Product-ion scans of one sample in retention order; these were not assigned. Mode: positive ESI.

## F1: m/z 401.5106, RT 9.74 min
mz: 107.086, 159.118, 175.114, 185.133, 191.110, 198.141, 227.855, 245.201, 342.289, 399.357
I(rel): 0.60, 1.00, 0.56, 0.81, 0.54, 0.56, 0.58, 0.53, 0.57, 0.59

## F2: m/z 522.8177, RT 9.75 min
mz: 264.162, 270.317, 291.154, 320.865, 333.407, 388.850, 520.398, 520.583, 520.813, 521.293
I(rel): 0.43, 1.00, 0.50, 0.45, 0.40, 0.46, 0.40, 0.44, 0.41, 0.69

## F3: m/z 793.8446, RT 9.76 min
mz: 158.965, 259.054, 305.130, 326.989, 343.249, 349.121, 498.917, 562.407, 613.689, 791.552
I(rel): 0.89, 0.91, 0.95, 0.86, 0.91, 0.87, 0.98, 0.84, 0.86, 1.00

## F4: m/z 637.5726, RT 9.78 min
mz: 226.948, 362.923, 430.912, 549.283, 559.271, 560.268, 588.268, 619.289, 634.461, 635.470
I(rel): 0.32, 0.20, 0.20, 0.31, 1.00, 0.36, 0.20, 0.40, 0.55, 0.45

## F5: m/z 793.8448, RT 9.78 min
mz: 184.071, 226.949, 268.219, 389.203, 509.279, 565.302, 568.875, 573.350, 649.418, 660.480
I(rel): 0.74, 1.00, 0.70, 0.67, 0.88, 0.84, 0.70, 0.85, 0.84, 0.88

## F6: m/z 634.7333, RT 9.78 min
mz: 226.952, 473.235, 549.282, 559.268, 560.273, 578.285, 587.263, 588.269, 619.289, 620.289
I(rel): 0.15, 0.10, 0.18, 1.00, 0.23, 0.10, 0.18, 0.19, 0.35, 0.17

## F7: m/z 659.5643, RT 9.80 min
mz: 483.207, 537.230, 599.261, 600.267, 609.249, 619.284, 627.256, 628.254, 641.273, 642.275
I(rel): 0.25, 0.32, 1.00, 0.57, 0.38, 0.27, 0.46, 0.26, 0.34, 0.50

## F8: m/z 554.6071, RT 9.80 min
mz: 158.962, 242.177, 255.091, 265.969, 417.734, 427.163, 486.359, 543.915, 551.361, 552.386
I(rel): 0.39, 0.34, 0.36, 0.39, 0.39, 0.34, 0.46, 0.37, 0.42, 1.00

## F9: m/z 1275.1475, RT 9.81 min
mz: 226.946, 559.269, 619.288, 620.294, 637.300, 638.302, 639.306, 640.306, 641.317, 659.276
I(rel): 0.05, 0.04, 0.15, 0.11, 1.00, 0.54, 0.13, 0.08, 0.04, 0.07

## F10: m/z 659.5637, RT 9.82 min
mz: 447.258, 481.202, 483.216, 521.213, 526.194, 599.259, 600.267, 627.257, 641.270, 657.375
I(rel): 0.31, 0.32, 0.28, 0.31, 0.38, 1.00, 0.84, 0.51, 0.43, 0.27

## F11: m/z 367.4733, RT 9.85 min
mz: 98.974, 100.091, 133.063, 161.132, 163.147, 175.148, 181.152, 210.971, 301.166, 324.328
I(rel): 0.46, 0.47, 1.00, 0.48, 0.49, 0.48, 0.44, 0.55, 0.52, 0.47

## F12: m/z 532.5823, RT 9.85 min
mz: 89.060, 164.009, 173.073, 263.095, 298.169, 515.244, 521.364, 529.282, 529.322, 530.803
I(rel): 0.75, 0.73, 0.73, 0.83, 1.00, 0.93, 0.86, 0.86, 0.78, 0.75

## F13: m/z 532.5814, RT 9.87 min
mz: 177.057, 177.089, 226.949, 258.069, 414.231, 465.381, 529.388, 529.834, 530.291, 530.372
I(rel): 0.49, 0.50, 0.79, 0.50, 0.49, 1.00, 0.53, 0.63, 0.69, 0.60

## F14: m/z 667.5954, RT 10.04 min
mz: 421.235, 503.242, 521.292, 549.281, 550.280, 566.286, 567.286, 575.264, 593.274, 665.473
I(rel): 0.34, 0.54, 0.40, 0.91, 0.41, 1.00, 0.57, 0.85, 0.43, 0.50

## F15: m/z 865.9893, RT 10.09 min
mz: 165.128, 174.943, 226.953, 319.150, 320.865, 381.156, 430.920, 592.797, 676.497, 863.516
I(rel): 0.58, 0.58, 0.79, 0.63, 0.74, 0.56, 1.00, 0.72, 0.60, 0.62

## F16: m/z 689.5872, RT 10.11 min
mz: 319.189, 501.235, 555.237, 579.300, 580.302, 601.280, 602.285, 657.265, 687.280, 687.459
I(rel): 0.30, 0.24, 0.24, 0.38, 0.25, 1.00, 0.57, 0.28, 0.27, 0.29

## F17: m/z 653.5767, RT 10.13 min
mz: 550.293, 559.274, 560.275, 561.290, 578.289, 579.299, 587.268, 588.277, 633.310, 651.319
I(rel): 0.13, 0.24, 0.16, 0.15, 0.12, 0.12, 0.17, 0.13, 0.15, 1.00

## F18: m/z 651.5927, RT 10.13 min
mz: 473.229, 504.258, 549.296, 559.272, 560.276, 578.288, 587.260, 588.269, 633.305, 634.302
I(rel): 0.20, 0.15, 0.20, 1.00, 0.30, 0.18, 0.36, 0.20, 0.33, 0.15

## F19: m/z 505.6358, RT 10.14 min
mz: 184.885, 188.967, 226.952, 232.895, 320.858, 388.866, 403.316, 461.455, 490.045, 502.466
I(rel): 0.92, 0.71, 0.80, 0.71, 0.71, 0.80, 0.82, 0.73, 1.00, 0.80

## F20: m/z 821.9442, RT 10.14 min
mz: 200.949, 226.958, 285.168, 380.914, 405.125, 430.916, 453.213, 585.960, 652.699, 818.445
I(rel): 0.54, 0.70, 0.55, 0.70, 0.62, 0.65, 0.54, 0.65, 0.74, 1.00

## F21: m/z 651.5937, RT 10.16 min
mz: 473.233, 486.203, 503.247, 559.269, 560.275, 561.277, 579.254, 587.266, 633.309, 649.444
I(rel): 0.15, 0.13, 0.13, 1.00, 0.25, 0.14, 0.19, 0.17, 0.29, 0.17

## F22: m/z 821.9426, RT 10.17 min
mz: 158.962, 163.081, 226.951, 242.919, 281.097, 342.324, 409.272, 535.356, 818.489, 819.508
I(rel): 0.81, 0.97, 0.92, 0.81, 0.79, 0.82, 0.90, 0.97, 1.00, 0.87

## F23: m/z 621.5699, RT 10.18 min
mz: 447.221, 459.211, 460.232, 461.229, 533.254, 561.285, 562.287, 589.281, 593.279, 594.315
I(rel): 0.09, 0.10, 0.13, 0.23, 0.12, 1.00, 0.39, 0.13, 0.23, 0.10

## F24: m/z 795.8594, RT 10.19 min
mz: 121.102, 140.059, 184.071, 260.995, 318.161, 349.235, 438.303, 567.314, 568.349, 599.783
I(rel): 0.53, 0.43, 0.58, 0.42, 0.44, 0.42, 0.50, 1.00, 0.46, 0.50

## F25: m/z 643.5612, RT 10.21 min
mz: 158.967, 173.075, 303.163, 336.938, 338.850, 362.924, 538.233, 539.225, 640.437, 641.358
I(rel): 1.00, 0.73, 0.54, 0.49, 0.53, 0.84, 0.51, 0.56, 0.86, 0.49

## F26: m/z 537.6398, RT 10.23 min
mz: 265.970, 336.931, 425.173, 495.301, 496.305, 497.300, 530.222, 534.593, 535.310, 535.398
I(rel): 0.07, 0.07, 0.06, 1.00, 0.24, 0.13, 0.07, 0.10, 0.09, 0.16

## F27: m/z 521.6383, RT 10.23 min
mz: 270.312, 320.908, 361.193, 387.828, 413.264, 441.388, 451.385, 468.571, 473.322, 514.903
I(rel): 0.49, 0.27, 1.00, 0.29, 0.27, 0.28, 0.34, 0.27, 0.39, 0.29

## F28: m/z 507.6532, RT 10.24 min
mz: 152.165, 256.298, 307.241, 309.848, 361.328, 363.085, 437.226, 439.129, 505.346, 505.423
I(rel): 0.22, 0.18, 0.16, 0.22, 0.18, 0.16, 0.16, 0.18, 0.18, 1.00

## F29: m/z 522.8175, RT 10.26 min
mz: 264.939, 268.296, 270.315, 320.863, 456.051, 463.391, 468.475, 502.783, 507.600, 520.587
I(rel): 0.34, 0.30, 1.00, 0.49, 0.30, 0.31, 0.31, 0.33, 0.36, 0.37

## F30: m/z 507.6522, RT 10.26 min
mz: 122.056, 146.114, 226.955, 267.283, 271.322, 418.332, 442.864, 452.154, 504.346, 505.421
I(rel): 0.22, 0.23, 0.23, 0.22, 0.22, 0.22, 0.22, 0.22, 0.29, 1.00

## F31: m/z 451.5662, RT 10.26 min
mz: 90.904, 190.986, 254.285, 259.054, 266.239, 338.334, 413.267, 427.210, 442.709, 449.301
I(rel): 0.59, 0.51, 0.53, 0.68, 0.64, 0.60, 1.00, 0.64, 0.62, 0.56

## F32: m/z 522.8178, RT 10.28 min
mz: 184.885, 252.872, 270.312, 271.327, 299.205, 388.850, 451.369, 452.366, 464.521, 520.577
I(rel): 1.00, 0.75, 0.67, 0.64, 0.61, 0.93, 0.88, 0.88, 0.83, 0.75

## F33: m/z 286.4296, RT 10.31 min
mz: 113.096, 128.045, 135.994, 158.970, 188.156, 214.172, 266.283, 269.206, 281.268, 284.293
I(rel): 0.03, 0.04, 0.04, 0.03, 0.03, 0.04, 0.04, 0.03, 0.03, 1.00

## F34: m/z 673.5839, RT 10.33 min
mz: 338.340, 339.342, 404.913, 509.188, 527.210, 528.207, 538.416, 641.270, 642.279, 643.279
I(rel): 1.00, 0.31, 0.20, 0.20, 0.17, 0.21, 0.15, 0.15, 0.16, 0.31

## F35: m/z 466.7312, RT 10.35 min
mz: 240.275, 242.213, 243.281, 243.307, 246.977, 265.960, 350.025, 427.329, 434.936, 464.316
I(rel): 0.63, 0.65, 1.00, 0.77, 0.68, 0.70, 0.70, 0.89, 0.66, 0.75

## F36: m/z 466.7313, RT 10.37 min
mz: 149.135, 158.960, 242.207, 242.285, 293.179, 300.177, 401.302, 464.276, 464.334, 464.414
I(rel): 0.64, 0.85, 0.63, 1.00, 0.63, 0.81, 0.79, 0.67, 0.92, 0.90

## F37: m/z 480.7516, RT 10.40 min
mz: 107.969, 158.156, 282.283, 307.129, 307.276, 314.104, 318.262, 327.926, 404.173, 410.447
I(rel): 0.68, 1.00, 0.82, 0.90, 0.68, 0.72, 0.73, 0.68, 0.70, 0.68

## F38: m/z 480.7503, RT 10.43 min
mz: 185.019, 226.949, 248.136, 256.265, 333.026, 394.254, 438.350, 441.288, 462.517, 478.217
I(rel): 0.63, 0.60, 0.63, 1.00, 0.78, 0.67, 0.65, 0.63, 0.70, 0.77

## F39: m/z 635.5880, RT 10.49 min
mz: 90.979, 158.962, 226.950, 362.927, 430.914, 431.914, 561.283, 562.294, 563.293, 633.440
I(rel): 0.28, 0.40, 0.80, 1.00, 0.80, 0.34, 0.92, 0.72, 0.62, 0.49

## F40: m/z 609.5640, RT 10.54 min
mz: 200.947, 205.152, 214.155, 336.922, 478.312, 549.236, 550.275, 579.298, 581.328, 606.298
I(rel): 0.83, 0.86, 0.88, 0.98, 0.93, 0.86, 0.97, 1.00, 0.97, 0.83

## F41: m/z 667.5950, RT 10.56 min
mz: 226.948, 465.226, 480.251, 503.243, 549.286, 593.275, 594.276, 607.287, 635.282, 636.292
I(rel): 0.27, 0.35, 0.27, 0.62, 0.44, 1.00, 0.58, 0.25, 0.22, 0.21

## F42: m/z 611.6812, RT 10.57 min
mz: 158.963, 159.993, 173.150, 226.951, 280.891, 336.934, 378.914, 502.498, 603.568, 608.941
I(rel): 0.57, 0.79, 0.61, 1.00, 0.57, 0.74, 0.61, 0.63, 0.90, 0.61

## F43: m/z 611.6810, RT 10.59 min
mz: 226.949, 298.717, 336.931, 462.217, 549.283, 550.292, 577.275, 578.290, 609.310, 609.457
I(rel): 0.13, 0.13, 0.15, 0.13, 0.24, 0.13, 0.21, 0.19, 1.00, 0.18

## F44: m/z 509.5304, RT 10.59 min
mz: 170.926, 256.263, 256.301, 371.166, 400.756, 441.263, 442.882, 460.239, 507.331, 507.803
I(rel): 0.65, 0.59, 0.70, 0.93, 0.61, 0.60, 0.67, 0.56, 0.78, 1.00

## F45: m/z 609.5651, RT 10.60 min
mz: 200.955, 272.201, 350.849, 472.892, 476.216, 521.257, 549.284, 577.275, 583.344, 607.420
I(rel): 1.00, 0.47, 0.48, 0.65, 0.52, 0.50, 0.74, 0.66, 0.46, 0.67

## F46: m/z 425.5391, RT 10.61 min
mz: 175.108, 189.087, 241.124, 288.922, 318.201, 378.855, 380.274, 384.242, 404.816, 412.241
I(rel): 0.86, 0.96, 0.87, 0.80, 0.80, 1.00, 0.80, 0.87, 0.91, 0.80

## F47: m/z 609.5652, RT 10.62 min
mz: 200.947, 226.951, 268.957, 283.263, 315.138, 388.850, 447.924, 503.257, 549.294, 578.280
I(rel): 1.00, 0.68, 0.52, 0.73, 0.52, 0.43, 0.42, 0.49, 0.57, 0.70

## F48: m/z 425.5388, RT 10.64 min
mz: 131.083, 184.884, 221.164, 226.949, 269.114, 288.921, 297.332, 359.219, 385.237, 407.330
I(rel): 0.73, 0.59, 0.93, 0.60, 0.61, 1.00, 0.61, 0.61, 0.59, 0.60

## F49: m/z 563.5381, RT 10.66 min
mz: 158.965, 226.951, 294.936, 362.925, 430.912, 461.235, 524.323, 535.272, 536.271, 561.398
I(rel): 0.27, 0.70, 0.30, 1.00, 0.50, 0.34, 0.18, 0.37, 0.20, 0.24

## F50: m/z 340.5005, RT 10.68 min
mz: 163.150, 165.161, 191.911, 262.248, 270.314, 317.205, 321.315, 322.314, 328.943, 338.342
I(rel): 0.19, 0.17, 0.18, 0.18, 0.22, 0.18, 0.56, 0.20, 0.18, 1.00

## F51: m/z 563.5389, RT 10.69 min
mz: 158.962, 226.951, 270.240, 362.924, 430.911, 447.219, 535.264, 535.308, 560.383, 561.399
I(rel): 0.43, 0.44, 0.31, 1.00, 0.39, 0.26, 0.33, 0.41, 0.24, 0.40

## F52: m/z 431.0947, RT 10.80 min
mz: 90.973, 126.835, 158.965, 226.952, 235.168, 311.298, 388.865, 428.241, 429.261, 429.307
I(rel): 0.06, 0.07, 0.12, 1.00, 0.07, 0.06, 0.08, 0.07, 0.09, 0.12

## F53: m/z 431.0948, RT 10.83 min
mz: 135.144, 158.964, 184.887, 185.139, 193.121, 226.952, 227.952, 252.879, 362.921, 429.318
I(rel): 0.07, 0.22, 0.07, 0.08, 0.07, 1.00, 0.10, 0.10, 0.10, 0.13

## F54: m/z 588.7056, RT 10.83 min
mz: 133.064, 175.072, 184.890, 191.065, 283.254, 320.863, 463.298, 553.891, 585.280, 586.436
I(rel): 0.64, 0.50, 1.00, 0.98, 0.88, 0.57, 0.50, 0.48, 0.50, 0.50

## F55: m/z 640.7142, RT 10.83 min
mz: 152.043, 272.199, 309.187, 353.272, 371.158, 391.844, 437.194, 498.897, 537.400, 574.226
I(rel): 0.54, 0.61, 0.53, 0.55, 1.00, 0.55, 0.52, 0.53, 0.56, 0.49

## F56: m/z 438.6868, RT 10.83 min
mz: 107.086, 124.968, 158.961, 198.027, 252.876, 316.805, 325.147, 373.211, 388.158, 436.488
I(rel): 0.83, 0.87, 0.83, 0.78, 0.93, 0.76, 0.85, 0.78, 1.00, 0.94

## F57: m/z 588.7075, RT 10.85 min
mz: 216.915, 226.953, 265.964, 385.016, 456.832, 488.337, 554.354, 559.948, 585.407, 586.457
I(rel): 0.36, 1.00, 0.43, 0.37, 0.40, 0.37, 0.37, 0.40, 0.48, 0.40

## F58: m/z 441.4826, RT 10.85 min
mz: 226.946, 238.914, 303.302, 305.172, 306.896, 371.159, 438.505, 439.275, 439.378, 439.505
I(rel): 0.37, 0.23, 0.19, 0.23, 0.32, 0.25, 1.00, 0.20, 0.67, 0.86

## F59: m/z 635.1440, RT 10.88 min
mz: 158.962, 226.950, 362.925, 397.711, 430.916, 498.905, 563.462, 632.445, 633.405, 633.459
I(rel): 0.21, 1.00, 0.31, 0.16, 0.69, 0.21, 0.15, 0.15, 0.29, 0.21

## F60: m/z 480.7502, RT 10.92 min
mz: 102.091, 226.950, 228.280, 242.303, 300.971, 378.690, 441.299, 442.295, 478.535, 479.250
I(rel): 0.26, 0.40, 0.36, 0.30, 0.26, 0.30, 1.00, 0.57, 0.32, 0.32

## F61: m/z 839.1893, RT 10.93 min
mz: 159.968, 226.951, 227.954, 362.927, 430.908, 566.890, 569.340, 634.870, 702.865, 837.583
I(rel): 0.11, 1.00, 0.19, 0.11, 0.19, 0.15, 0.11, 0.12, 0.13, 0.16

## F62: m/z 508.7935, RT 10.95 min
mz: 212.217, 395.352, 398.140, 407.827, 440.165, 441.301, 444.157, 469.372, 492.547, 506.333
I(rel): 0.47, 0.40, 0.44, 0.47, 0.40, 1.00, 0.41, 0.45, 0.44, 0.39

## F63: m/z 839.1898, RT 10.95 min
mz: 158.962, 226.951, 430.921, 498.908, 522.597, 566.887, 634.875, 702.865, 837.573, 837.592
I(rel): 0.16, 1.00, 0.17, 0.16, 0.13, 0.29, 0.25, 0.38, 0.19, 0.35

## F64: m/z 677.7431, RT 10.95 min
mz: 200.955, 226.946, 277.138, 291.227, 404.906, 491.295, 563.352, 604.391, 640.952, 675.487
I(rel): 0.72, 0.96, 0.94, 0.92, 1.00, 0.99, 0.75, 0.90, 0.83, 0.82

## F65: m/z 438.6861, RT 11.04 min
mz: 150.094, 182.052, 214.250, 242.281, 308.090, 356.069, 371.163, 423.814, 436.289, 436.333
I(rel): 0.39, 0.37, 0.48, 0.39, 0.37, 0.44, 1.00, 0.38, 0.67, 0.43

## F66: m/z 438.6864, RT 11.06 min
mz: 211.942, 221.201, 319.158, 356.046, 360.226, 369.198, 372.167, 389.202, 399.098, 436.184
I(rel): 0.76, 0.66, 0.78, 0.68, 0.78, 0.81, 1.00, 0.88, 0.66, 0.96

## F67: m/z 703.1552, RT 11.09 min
mz: 158.960, 226.950, 294.936, 362.926, 363.932, 430.913, 477.356, 498.898, 566.892, 689.483
I(rel): 0.30, 0.61, 0.16, 0.53, 0.14, 1.00, 0.17, 0.31, 0.46, 0.16

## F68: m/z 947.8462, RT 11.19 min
mz: 265.961, 361.838, 430.931, 479.195, 494.567, 506.193, 521.251, 593.241, 814.574, 945.638
I(rel): 0.63, 0.69, 0.67, 0.69, 1.00, 0.68, 0.68, 0.69, 0.60, 1.00

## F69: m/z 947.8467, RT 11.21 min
mz: 158.964, 226.950, 294.933, 298.044, 401.951, 439.161, 441.291, 548.215, 617.306, 693.970
I(rel): 0.41, 1.00, 0.22, 0.27, 0.23, 0.24, 0.29, 0.25, 0.22, 0.26

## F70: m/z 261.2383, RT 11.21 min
mz: 130.083, 178.991, 219.090, 219.120, 247.739, 259.023, 259.078, 259.112, 259.284
I(rel): 0.42, 0.55, 1.00, 0.48, 0.68, 0.57, 0.45, 0.54, 0.30

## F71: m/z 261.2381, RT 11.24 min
mz: 143.055, 207.192, 259.114
I(rel): 0.84, 0.98, 1.00

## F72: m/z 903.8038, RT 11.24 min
mz: 226.951, 237.140, 362.928, 430.915, 437.315, 498.905, 634.886, 702.868, 770.852, 838.838
I(rel): 1.00, 0.20, 0.26, 0.54, 0.22, 0.23, 0.26, 0.34, 0.23, 0.29

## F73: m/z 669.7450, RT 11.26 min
mz: 158.962, 226.951, 299.208, 362.928, 430.915, 498.918, 602.466, 608.694, 667.310, 667.392
I(rel): 0.44, 0.77, 0.34, 1.00, 0.75, 0.48, 0.42, 0.33, 0.48, 0.56

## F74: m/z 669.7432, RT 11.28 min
mz: 158.963, 226.952, 227.953, 299.198, 362.920, 430.915, 498.897, 666.983, 667.482, 668.221
I(rel): 0.54, 1.00, 0.39, 0.38, 0.50, 0.94, 0.50, 0.43, 0.42, 0.37

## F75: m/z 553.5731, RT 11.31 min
mz: 260.242, 441.212, 497.277, 498.283, 499.286, 508.542, 509.545, 550.472, 550.625, 551.355
I(rel): 0.03, 0.07, 1.00, 0.35, 0.06, 0.09, 0.05, 0.04, 0.13, 0.11

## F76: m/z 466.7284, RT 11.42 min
mz: 149.028, 242.282, 252.868, 262.114, 399.321, 427.288, 463.800, 464.452, 464.511, 465.021
I(rel): 0.79, 0.89, 0.75, 0.77, 0.77, 0.81, 1.00, 0.95, 0.84, 0.81

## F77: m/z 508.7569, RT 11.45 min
mz: 226.944, 256.264, 270.320, 284.289, 296.354, 371.164, 439.141, 441.298, 506.464, 506.567
I(rel): 0.60, 1.00, 0.52, 0.48, 0.45, 0.51, 0.73, 0.68, 0.63, 0.98

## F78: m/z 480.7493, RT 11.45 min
mz: 228.264, 230.248, 268.219, 284.281, 310.351, 419.993, 454.412, 457.288, 462.494, 478.346
I(rel): 1.00, 0.71, 0.71, 0.59, 0.64, 0.58, 0.69, 0.60, 0.89, 0.64

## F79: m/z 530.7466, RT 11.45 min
mz: 90.977, 158.962, 183.144, 226.950, 326.891, 395.217, 497.332, 528.312, 528.363, 528.550
I(rel): 0.35, 0.35, 0.34, 1.00, 0.34, 0.39, 0.38, 0.38, 0.33, 0.47

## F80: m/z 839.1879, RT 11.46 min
mz: 223.094, 226.951, 291.196, 294.940, 362.924, 430.916, 566.890, 583.247, 634.877, 702.867
I(rel): 0.10, 1.00, 0.12, 0.25, 0.25, 0.29, 0.22, 0.11, 0.26, 0.36

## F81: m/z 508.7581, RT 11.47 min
mz: 226.953, 256.266, 270.315, 284.293, 303.103, 439.150, 441.292, 464.448, 469.333, 506.546
I(rel): 0.51, 1.00, 0.32, 0.58, 0.32, 0.32, 0.41, 0.44, 0.63, 0.49

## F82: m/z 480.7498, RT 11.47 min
mz: 217.055, 226.262, 265.953, 351.945, 373.202, 387.977, 397.198, 411.926, 421.402, 454.146
I(rel): 0.85, 0.89, 0.89, 0.94, 0.87, 1.00, 0.77, 0.89, 0.75, 0.92

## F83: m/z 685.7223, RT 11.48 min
mz: 164.113, 167.107, 194.083, 226.950, 560.890, 614.356, 621.480, 642.993, 652.432, 683.441
I(rel): 0.28, 0.33, 0.38, 0.96, 0.28, 0.45, 0.39, 0.28, 0.34, 1.00

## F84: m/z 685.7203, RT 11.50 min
mz: 91.057, 133.945, 186.119, 233.156, 237.105, 245.207, 430.941, 446.360, 655.246, 683.433
I(rel): 0.25, 0.23, 0.25, 0.23, 0.23, 0.22, 0.26, 0.30, 0.22, 1.00

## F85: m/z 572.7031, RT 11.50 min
mz: 162.993, 226.953, 265.973, 272.246, 290.149, 369.238, 371.156, 531.539, 569.313, 570.327
I(rel): 0.63, 0.91, 0.62, 0.73, 0.67, 0.72, 0.94, 0.94, 1.00, 0.63

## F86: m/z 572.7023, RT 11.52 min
mz: 243.173, 270.967, 283.885, 319.301, 371.164, 447.209, 510.410, 530.528, 570.328, 570.891
I(rel): 0.51, 0.58, 0.52, 0.49, 1.00, 0.50, 0.54, 0.66, 0.70, 0.53

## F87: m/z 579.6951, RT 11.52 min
mz: 135.113, 164.917, 282.275, 282.315, 311.934, 378.901, 390.323, 450.527, 539.308, 577.427
I(rel): 0.64, 0.65, 0.96, 0.82, 0.62, 0.64, 1.00, 0.69, 0.62, 0.64

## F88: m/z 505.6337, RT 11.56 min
mz: 164.098, 184.889, 256.260, 257.270, 287.140, 437.227, 438.278, 472.753, 502.503, 503.822
I(rel): 0.47, 0.53, 1.00, 0.40, 0.40, 0.37, 0.45, 0.37, 0.77, 0.40

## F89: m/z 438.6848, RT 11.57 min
mz: 86.061, 196.108, 214.249, 242.286, 280.179, 315.158, 329.255, 344.221, 371.163, 402.433
I(rel): 0.49, 0.46, 0.61, 1.00, 0.50, 0.45, 0.41, 0.41, 0.83, 0.41

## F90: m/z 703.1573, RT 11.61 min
mz: 158.962, 226.950, 294.936, 362.924, 430.914, 498.899, 566.885, 699.492, 700.498, 701.539
I(rel): 0.26, 0.79, 0.16, 0.34, 1.00, 0.16, 0.21, 0.29, 0.16, 0.14

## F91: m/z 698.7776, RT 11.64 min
mz: 158.965, 226.951, 362.929, 430.913, 498.900, 564.461, 566.892, 634.876, 695.999, 696.642
I(rel): 0.30, 0.91, 0.27, 1.00, 0.28, 0.16, 0.52, 0.21, 0.25, 0.20

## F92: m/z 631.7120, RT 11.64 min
mz: 122.095, 158.961, 226.949, 294.933, 362.925, 430.912, 498.902, 563.465, 564.469, 629.490
I(rel): 0.18, 0.33, 0.90, 0.16, 1.00, 0.60, 0.19, 0.34, 0.13, 0.16

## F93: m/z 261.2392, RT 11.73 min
mz: 175.036, 187.154, 217.770, 219.093, 229.138, 259.120, 259.169
I(rel): 0.96, 0.70, 1.00, 0.83, 0.66, 0.79, 0.75

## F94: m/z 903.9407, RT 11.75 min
mz: 226.950, 242.936, 362.925, 430.922, 566.894, 661.300, 770.853, 885.549, 901.696, 902.168
I(rel): 1.00, 0.10, 0.28, 0.12, 0.12, 0.10, 0.18, 0.12, 0.10, 0.12

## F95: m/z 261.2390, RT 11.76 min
mz: 188.842, 190.979, 191.091, 241.156, 259.148, 259.286
I(rel): 0.63, 0.65, 1.00, 0.62, 0.81, 0.75

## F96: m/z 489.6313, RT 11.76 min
mz: 216.931, 230.933, 269.252, 319.219, 406.217, 447.367, 456.759, 461.099, 486.417, 486.460
I(rel): 0.88, 0.71, 0.71, 0.69, 0.84, 0.98, 1.00, 0.74, 0.69, 0.76

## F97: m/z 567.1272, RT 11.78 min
mz: 158.962, 226.951, 294.940, 362.927, 364.927, 430.915, 564.381, 564.613, 565.387, 565.611
I(rel): 0.47, 1.00, 0.42, 0.93, 0.17, 0.94, 0.19, 0.22, 0.22, 0.15

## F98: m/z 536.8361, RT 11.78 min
mz: 158.966, 242.246, 270.319, 301.252, 404.937, 447.347, 465.422, 533.360, 533.450, 534.448
I(rel): 0.35, 0.36, 0.37, 0.36, 0.34, 0.35, 0.35, 0.44, 0.37, 1.00

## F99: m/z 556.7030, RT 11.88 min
mz: 149.025, 226.948, 312.306, 401.929, 455.870, 508.541, 516.516, 553.386, 553.878, 554.373
I(rel): 0.22, 0.37, 0.23, 0.22, 0.30, 0.38, 0.28, 0.25, 1.00, 0.23

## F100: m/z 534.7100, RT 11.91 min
mz: 131.091, 226.950, 256.258, 260.240, 352.321, 362.923, 516.477, 517.480, 532.345, 532.557
I(rel): 0.17, 0.22, 0.14, 0.36, 0.15, 0.17, 1.00, 0.33, 0.14, 0.13

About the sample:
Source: Cyanobacteria
Instrument: maXis
Preparation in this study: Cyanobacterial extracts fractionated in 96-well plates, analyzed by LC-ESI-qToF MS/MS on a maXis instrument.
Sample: method: LC-ESI-qToF MS/MS, maXis
Study: Cyanobacteria
Repository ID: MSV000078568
